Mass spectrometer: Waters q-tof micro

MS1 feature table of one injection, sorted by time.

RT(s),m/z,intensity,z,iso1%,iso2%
225,840.553,3.5e3,1,52,-
225,662.477,2.9e3,1,45,-
225,796.508,2.6e3,-,-,-
225,870.554,1.9e3,-,-,-
225,750.554,1.8e3,-,-,-
225,795.571,1.7e3,-,-,-
225,764.549,1.1e4,1,43,-
225,820.575,3.9e3,-,-,-
225,810.523,1.9e3,-,-,-
225,741.570,1.4e3,-,-,-
225,728.531,3.1e3,-,-,-
226,740.554,4.3e3,-,-,-
226,847.530,3.4e3,-,-,-
226,741.536,1.6e3,-,-,-
226,723.543,8.8e3,1,41,14
226,810.591,3.8e3,-,-,-
226,744.540,1.4e3,-,-,-
226,844.590,1.9e3,-,-,-
226,715.520,1.7e3,-,-,-
226,912.586,1.6e3,-,-,-
226,1181.823,1.4e3,-,-,-
226,699.543,6.3e3,1,39,-
227,790.572,1.0e4,1,50,-
227,766.536,3.2e3,1,55,-
227,613.519,3.0e3,-,-,-
227,760.491,1.9e3,1,34,-
227,698.558,2.0e3,-,-,-
227,871.538,1.9e3,-,-,-
227,897.543,1.8e3,-,-,-
227,812.553,1.4e3,-,-,-
227,680.552,3.2e3,1,44,-
227,339.295,2.9e3,-,-,-
227,714.541,2.4e3,-,-,-
228,765.527,4.7e3,-,-,-
228,792.580,1.8e3,-,-,-
228,710.477,1.7e3,-,-,-
228,614.520,1.4e3,-,-,-
228,818.509,7.3e3,-,-,-
228,845.534,3.7e3,-,-,-
228,814.609,3.0e3,1,70,-
228,908.610,1.5e3,-,-,-
228,870.530,3.3e3,-,-,-
228,846.526,6.6e3,-,-,-
229,844.528,8.2e3,-,-,-
229,720.492,3.1e3,-,-,-
229,836.547,2.6e3,-,-,-
229,741.536,2.5e3,-,-,-
229,864.619,1.8e3,-,-,-
229,896.541,3.1e3,-,-,-
229,313.274,2.4e3,1,19,-
229,791.565,1.9e3,-,-,-
229,797.521,1.7e3,-,-,-
230,794.574,5.4e3,-,-,-
230,662.511,4.3e3,1,40,-
230,743.534,1.8e3,1,60,-
230,742.475,1.6e3,-,-,-
230,726.503,4.6e3,-,-,-
230,777.560,1.9e3,-,-,-
230,863.532,1.6e3,-,-,-
230,769.486,3.1e3,-,-,-
230,788.583,1.7e3,-,-,-
230,603.532,1.6e3,-,-,-
230,815.549,3.7e3,-,-,-
230,760.517,2.0e3,1,66,-
230,629.549,1.5e3,-,-,-
230,738.535,8.3e3,-,-,-
230,862.547,3.3e3,-,-,-
230,819.565,2.2e3,-,-,-
230,725.553,1.6e3,-,-,-
230,816.602,1.6e3,-,-,-
230,774.564,1.4e3,-,-,-
231,814.534,4.6e3,-,-,-
231,704.584,4.0e3,-,-,-
231,734.562,1.8e3,-,-,-
231,795.564,3.9e3,-,-,-
231,747.516,2.7e3,-,-,-
231,879.575,2.4e3,-,-,-
231,796.507,2.2e3,-,-,-
231,736.584,8.2e3,1,46,-
231,340.293,3.9e3,-,-,-
231,738.495,2.7e3,-,-,-
231,822.522,1.9e3,-,-,-
231,829.673,1.7e3,-,-,-
231,796.580,1.7e3,-,-,-
231,750.501,1.4e3,-,-,-
232,746.513,4.4e3,-,-,-
232,792.570,2.3e3,-,-,-
232,797.526,2.0e3,-,-,-
232,802.527,1.8e3,1,47,-
232,782.483,1.6e3,1,34,-
232,748.537,1.5e3,-,-,-
232,727.515,6.7e3,1,55,24
232,603.523,1.6e3,-,-,-
232,740.515,3.1e3,-,-,-
232,760.576,2.2e3,-,-,-
232,716.507,1.6e3,-,-,-
232,775.549,4.9e3,-,-,-
232,844.581,3.9e3,1,59,-
232,713.547,3.8e3,-,-,-
232,910.558,1.7e3,-,-,-
232,904.589,1.0e4,1,52,18
232,734.553,2.2e3,-,-,-
232,730.466,1.6e3,1,51,-
232,881.583,1.4e3,-,-,-
233,721.581,7.6e3,1,43,11
233,688.525,4.4e3,-,-,-
233,1192.808,1.9e3,-,-,-
233,830.678,1.5e3,-,-,-
233,909.547,3.7e3,1,51,-
233,835.591,3.0e3,-,-,-
233,688.497,8.7e3,-,-,-
233,873.548,8.2e3,1,50,-
233,860.609,4.7e3,1,35,-
233,899.565,3.4e3,1,55,-
233,817.592,2.0e3,-,-,-
233,840.617,2.0e3,-,-,-
233,916.593,1.9e3,-,-,-
233,815.541,1.7e3,-,-,-
233,639.535,7.1e3,1,54,15
233,792.549,3.0e3,1,33,-
233,871.541,2.2e3,-,-,-
233,891.573,1.7e3,-,-,-
233,895.534,1.6e3,-,-,-
233,916.578,1.6e3,1,44,32
233,776.523,4.9e3,-,-,-
234,689.486,2.0e3,-,-,-
234,897.577,1.7e3,-,-,-
234,715.512,7.4e3,-,-,-
234,890.572,3.2e3,-,-,-
234,880.585,1.9e3,-,-,-
234,840.570,1.4e3,-,-,-
234,590.522,3.8e3,-,-,-
234,777.531,3.2e3,-,-,-
234,702.545,2.5e3,-,-,-
234,771.561,1.7e3,-,-,-
235,791.545,8.3e3,-,-,-
235,756.480,4.7e3,-,-,-
235,898.596,1.4e3,-,-,-
235,585.524,2.9e3,1,45,-
235,849.547,2.5e3,-,-,-
235,883.614,1.6e3,-,-,-
235,702.482,3.1e3,1,43,-
235,916.611,1.4e3,-,-,-
235,871.570,6.7e3,-,-,-
235,808.503,2.8e3,1,59,-
235,757.482,1.5e3,-,-,-
235,840.559,6.4e3,-,-,-
235,843.569,1.4e3,-,-,-
236,715.574,1.1e4,-,-,-
236,871.562,6.8e3,-,-,-
236,786.506,3.4e3,-,-,-
236,831.693,2.3e3,-,-,-
236,637.558,2.1e3,1,58,-
236,728.566,1.8e3,-,-,-
236,717.579,1.7e3,-,-,-
236,708.561,1.3e3,-,-,-
236,611.540,8.7e3,1,42,-
236,589.520,8.5e3,-,-,-
236,761.509,2.3e3,-,-,-
236,873.561,3.4e3,-,-,-
236,810.534,2.6e3,-,-,-
236,814.605,2.4e3,-,-,-
236,597.489,2.1e3,1,39,-
236,897.588,2.0e3,-,-,-
236,743.544,1.8e3,-,-,-
236,816.558,9.4e3,1,52,20
236,866.566,1.9e3,1,52,-
236,850.547,1.7e3,-,-,-
236,761.494,1.7e3,-,-,-
236,788.522,1.4e3,-,-,-
236,338.342,2.9e3,-,-,-
236,802.604,2.0e3,-,-,-
236,1198.827,2.0e3,-,-,-
237,1199.776,7.8e3,-,-,-
237,760.509,4.8e3,-,-,-
237,834.522,3.8e3,1,67,-
237,688.484,2.3e3,-,-,-
237,801.571,1.8e3,-,-,-
237,811.544,1.4e3,-,-,-
237,829.681,6.2e3,-,-,-
237,782.496,3.7e3,1,44,-
237,365.307,2.2e3,-,-,-
237,784.508,2.2e3,-,-,-
237,823.515,1.7e3,-,-,-
237,640.535,1.4e3,-,-,-
237,692.536,6.6e3,1,28,-
237,734.570,6.1e3,-,-,-
237,776.554,5.7e3,1,50,-
237,762.536,3.2e3,1,36,-
237,365.302,1.7e3,1,29,-
237,725.558,7.3e3,1,51,-
237,786.519,4.9e3,1,55,-
237,802.572,3.5e3,-,-,-
237,824.556,1.5e3,-,-,-
237,898.571,1.4e3,-,-,-
238,864.631,3.2e3,-,-,-
238,776.581,2.8e3,-,-,-
238,789.544,1.6e3,-,-,-
238,736.513,1.4e3,-,-,-
238,712.529,4.5e3,1,44,-
238,836.541,4.2e3,1,32,-
238,728.532,4.1e3,-,-,-
238,623.503,3.1e3,1,46,-
238,735.570,2.8e3,-,-,-
238,639.557,2.0e3,-,-,-
238,761.520,1.9e3,-,-,-
238,615.531,1.6e3,1,46,-
238,625.519,1.6e3,-,-,-
238,563.504,4.2e3,1,47,-
238,830.683,3.3e3,-,-,-
238,802.547,2.1e3,-,-,-
238,728.522,3.0e3,-,-,-
238,636.497,2.7e3,-,-,-
239,792.586,9.7e3,1,45,-
239,748.548,2.8e3,-,-,-
240,772.530,8.4e3,1,46,-
240,795.505,2.4e3,-,-,-
240,776.522,1.9e3,-,-,-
240,735.510,1.7e3,1,74,-
240,161.133,1.7e3,-,-,-
240,590.523,1.4e3,-,-,-
240,814.543,7.5e3,1,60,-
240,760.579,7.4e3,-,-,-
240,909.548,5.7e3,-,-,-
240,769.567,3.0e3,-,-,-
240,774.561,2.7e3,-,-,-
240,812.602,2.0e3,-,-,-
240,734.510,1.9e3,-,-,-
240,689.513,1.9e3,-,-,-
240,883.533,1.6e3,-,-,-
240,804.665,1.4e3,-,-,-
240,928.592,9.8e3,1,54,-
240,777.610,6.1e3,-,-,-
240,742.534,4.1e3,-,-,-
240,722.508,2.9e3,-,-,-
240,754.532,4.1e3,-,-,-
240,772.576,2.8e3,-,-,-
240,822.524,1.6e3,-,-,-
240,884.541,1.5e3,-,-,-
240,665.523,1.4e3,-,-,-
240,736.524,1.4e3,-,-,-
240,788.589,1.3e3,-,-,-
240,864.620,4.8e3,1,52,30
240,786.579,3.2e3,-,-,-
240,788.551,2.1e3,-,-,-
240,822.575,1.8e3,-,-,-
240,620.466,1.6e3,-,-,-
240,891.654,1.5e3,-,-,-
240,807.489,1.5e3,-,-,-
241,696.497,1.1e4,1,43,16
241,807.027,5.3e3,-,-,-
241,908.617,3.1e3,1,53,-
241,666.638,2.2e3,-,-,-
241,832.848,1.3e3,-,-,-
241,870.619,2.5e3,-,-,-
241,688.504,2.2e3,-,-,-
241,865.620,1.9e3,-,-,-
241,837.536,1.5e3,-,-,-
241,808.498,1.4e3,-,-,-
241,896.543,6.6e3,1,70,-
241,890.638,3.0e3,-,-,-
242,912.577,2.2e3,-,-,-
242,821.513,1.7e3,-,-,-
242,816.599,1.8e3,-,-,-
242,836.596,6.5e3,-,-,-
242,896.551,4.9e3,-,-,-
242,786.591,2.5e3,-,-,-
242,715.515,4.5e3,-,-,-
242,923.560,2.8e3,-,-,-
242,832.892,1.8e3,-,-,-
242,787.584,1.3e3,-,-,-
242,769.500,2.2e3,-,-,-
242,676.518,2.0e3,-,-,-
242,812.594,1.8e3,-,-,-
242,883.526,1.8e3,-,-,-
243,930.606,7.8e3,-,-,-
243,913.580,1.1e4,1,65,25
243,714.511,9.1e3,-,-,-
243,922.556,4.7e3,-,-,-
243,878.576,4.1e3,-,-,-
243,726.513,3.3e3,1,48,-
243,882.610,1.6e3,-,-,-
243,861.552,1.1e4,1,50,-
243,728.558,3.7e3,-,-,-
243,817.567,3.3e3,-,-,-
243,800.555,1.9e3,-,-,-
243,687.564,1.9e3,-,-,-
243,506.487,1.4e3,-,-,-
244,736.585,9.3e3,1,49,-
244,748.530,6.5e3,-,-,-
244,931.606,3.9e3,1,47,-
244,742.526,2.7e3,-,-,-
244,847.599,2.6e3,-,-,-
244,891.636,1.5e3,-,-,-
244,1181.745,1.4e3,-,-,-
244,882.589,1.3e3,-,-,-
244,831.569,1.0e4,-,-,-
244,767.556,1.0e4,-,-,-
244,556.530,5.5e3,1,45,-
244,668.547,4.6e3,1,43,-
244,846.603,4.4e3,1,47,-
244,599.501,1.7e3,-,-,-
244,750.540,1.4e3,-,-,-
244,762.522,1.4e3,-,-,-
244,686.558,4.0e3,1,40,-
244,910.553,3.7e3,-,-,-
244,847.542,3.6e3,1,41,-
244,339.291,2.2e3,-,-,-
244,782.494,2.0e3,-,-,-
244,760.568,2.0e3,-,-,-
244,754.583,1.5e3,-,-,-
244,822.515,1.4e3,-,-,-
244,676.489,2.2e3,1,52,-
244,720.538,2.1e3,-,-,-
244,102.128,1.7e3,-,-,-
244,371.361,1.4e3,-,-,-
244,872.543,4.6e3,-,-,-
244,842.577,1.9e3,-,-,-
244,630.537,1.4e3,-,-,-
245,702.542,5.3e3,-,-,-
245,750.595,2.4e3,-,-,-
245,385.347,2.4e3,-,-,-
245,890.574,1.6e3,-,-,-
245,824.545,1.5e3,-,-,-
245,831.688,1.5e3,-,-,-
245,738.581,1.4e3,-,-,-
245,816.564,5.8e3,-,-,-
245,615.527,1.4e3,-,-,-
245,818.597,3.6e3,1,62,-
245,738.537,3.3e3,-,-,-
245,898.555,2.5e3,-,-,-
245,607.392,2.2e3,1,33,-
245,796.569,5.5e3,-,-,-
245,715.566,4.0e3,-,-,-
245,724.513,3.0e3,-,-,-
245,842.564,1.9e3,-,-,-
245,606.312,1.8e3,-,-,-
245,605.316,5.4e3,1,38,-
245,338.341,2.9e3,-,-,-
245,861.622,1.9e3,-,-,-
245,786.584,1.9e3,-,-,-
245,417.157,1.6e3,-,-,-
245,622.480,1.4e3,-,-,-
246,703.502,2.3e3,-,-,-
246,708.263,5.0e3,1,33,50
246,821.525,3.7e3,-,-,-
246,762.599,3.7e3,1,45,-
246,713.552,2.9e3,-,-,-
246,702.511,9.2e3,-,-,-
246,787.533,2.8e3,-,-,-
246,829.677,2.1e3,-,-,-
246,844.533,1.8e3,-,-,-
246,739.538,1.8e3,-,-,-
246,824.567,1.6e3,-,-,-
246,768.589,3.2e3,-,-,-
246,896.559,2.8e3,1,52,-
246,814.558,2.6e3,-,-,-
246,191.180,2.2e3,-,-,-
246,808.504,2.0e3,-,-,-
246,861.604,1.8e3,-,-,-
246,679.557,1.8e3,-,-,-
246,652.533,1.4e3,-,-,-
247,734.570,4.5e3,-,-,-
247,409.384,3.2e3,-,-,-
247,873.546,2.1e3,-,-,-
247,688.522,1.6e3,-,-,-
247,848.538,1.9e3,-,-,-
247,842.591,1.6e3,-,-,-
247,714.544,4.2e3,-,-,-
247,882.581,2.0e3,-,-,-
247,798.577,1.9e3,-,-,-
247,840.608,1.8e3,-,-,-
247,818.554,1.6e3,-,-,-
247,834.513,1.6e3,-,-,-
247,714.524,9.0e3,-,-,-
247,881.593,4.7e3,-,-,-
247,760.514,3.3e3,-,-,-
247,678.542,3.0e3,1,46,-
247,714.504,6.0e3,-,-,-
247,750.565,3.4e3,1,36,-
247,875.553,1.6e3,1,44,-
247,786.601,1.4e3,-,-,-
248,814.567,4.5e3,1,50,-
248,552.507,2.6e3,-,-,-
248,819.575,1.5e3,-,-,-
248,859.524,3.9e3,1,67,34
248,818.582,3.8e3,-,-,-
248,615.535,3.7e3,1,49,-
248,774.541,2.9e3,1,43,-
248,846.596,2.3e3,-,-,-
248,736.508,2.1e3,-,-,-
248,586.438,5.6e3,1,42,11
248,885.547,3.5e3,1,47,-
248,676.518,3.5e3,1,53,-
248,749.530,3.3e3,-,-,-
248,750.549,2.5e3,-,-,-
248,815.568,2.0e3,-,-,-
248,811.528,1.6e3,-,-,-
248,551.503,5.4e3,-,-,-
248,846.542,4.8e3,-,-,-
